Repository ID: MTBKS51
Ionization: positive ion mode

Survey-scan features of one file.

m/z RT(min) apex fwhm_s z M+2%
170.962 17.84 6.0e1 4 - -
150.936 17.84 3.8e1 2 - -
178.990 17.84 3.5e1 8 - -
286.835 17.85 9.6e1 2 - -
130.007 17.87 1.0e2 3 - -
293.849 17.87 1.0e2 4 - -
277.860 17.87 8.4e1 11 - -
165.984 17.87 6.1e1 5 - -
274.856 17.87 5.2e1 4 - -
104.007 17.87 3.9e1 5 - -
329.878 17.87 3.4e1 3 - -
300.894 17.88 1.1e2 10 - -
291.855 17.88 4.9e1 8 - -
254.914 17.88 3.2e1 3 - -
163.993 17.88 5.4e1 10 - -
109.020 17.88 3.7e1 13 - -
143.041 17.88 3.3e1 5 - -
158.002 17.89 1.3e2 14 - -
171.991 17.89 1.2e2 14 - -
130.008 17.89 9.6e1 8 - -
330.873 17.89 5.5e1 4 - -
416.773 17.89 4.3e1 4 - -
309.875 17.89 4.1e1 8 - -
127.965 17.89 3.3e1 13 - -
183.981 17.90 8.3e1 7 - -
102.013 17.90 5.5e1 16 - -
253.841 17.90 5.0e1 5 - -
301.888 17.90 4.6e1 4 - -
262.857 17.90 3.8e1 5 - -
109.022 17.91 3.7e1 6 - -
297.876 17.92 1.4e2 12 - -
294.860 17.92 1.1e2 4 - -
305.874 17.92 9.0e1 4 - -
194.978 17.92 5.8e1 5 - -
494.802 17.92 5.3e1 3 - -
267.895 17.92 3.6e1 5 - -
298.885 17.93 5.5e1 7 - -
260.878 17.93 4.0e1 6 - -
408.781 17.94 1.2e2 16 - -
169.977 17.94 1.0e2 14 - -
